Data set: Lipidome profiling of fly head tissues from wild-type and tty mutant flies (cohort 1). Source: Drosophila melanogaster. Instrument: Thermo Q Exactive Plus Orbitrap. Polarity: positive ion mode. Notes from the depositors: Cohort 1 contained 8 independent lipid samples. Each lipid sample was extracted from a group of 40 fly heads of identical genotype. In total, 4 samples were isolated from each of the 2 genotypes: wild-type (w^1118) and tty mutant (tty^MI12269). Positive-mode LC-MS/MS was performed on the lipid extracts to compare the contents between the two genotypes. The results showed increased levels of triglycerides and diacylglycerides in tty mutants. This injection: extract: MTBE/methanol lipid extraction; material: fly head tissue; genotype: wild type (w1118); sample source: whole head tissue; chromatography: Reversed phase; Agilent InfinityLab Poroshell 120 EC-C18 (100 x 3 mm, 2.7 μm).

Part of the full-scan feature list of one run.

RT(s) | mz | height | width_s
764 | 373.367 | 6.0e6 | 9
764 | 390.394 | 5.0e6 | 9
764 | 692.523 | 2.8e6 | 13
764 | 340.357 | 2.3e6 | 8
764 | 690.552 | 9.2e5 | 9
765 | 577.519 | 6.5e6 | 12
766 | 832.569 | 8.2e5 | 16
766 | 762.528 | 1.3e7 | 12
766 | 766.559 | 3.9e6 | 9
766 | 749.533 | 9.6e5 | 11
768 | 635.513 | 2.3e6 | 11
768 | 366.373 | 1.3e6 | 11
769 | 742.538 | 2.5e6 | 13
769 | 764.507 | 9.5e5 | 15
769 | 702.552 | 1.2e6 | 11
770 | 712.491 | 1.3e7 | 11
770 | 880.591 | 8.6e6 | 11
770 | 863.564 | 4.2e6 | 11
771 | 662.475 | 2.4e7 | 11
771 | 604.538 | 3.0e6 | 10
771 | 752.520 | 2.4e6 | 11
772 | 730.538 | 2.1e8 | 12
772 | 780.554 | 6.1e7 | 10
772 | 603.535 | 6.7e6 | 11
772 | 554.442 | 1.4e6 | 10
772 | 882.597 | 1.3e6 | 11
772 | 753.523 | 1.1e6 | 11
773 | 500.431 | 1.7e7 | 11
773 | 810.525 | 1.2e6 | 12
773 | 696.541 | 1.2e6 | 10
773 | 483.404 | 8.2e5 | 8
773 | 679.539 | 7.4e5 | 8
774 | 568.457 | 1.7e6 | 9
774 | 465.394 | 1.7e6 | 13
775 | 788.543 | 5.0e7 | 14
775 | 647.512 | 1.9e6 | 10
775 | 488.431 | 1.7e6 | 9
775 | 792.574 | 1.1e6 | 10
776 | 700.491 | 1.3e6 | 11
776 | 718.538 | 1.1e7 | 12
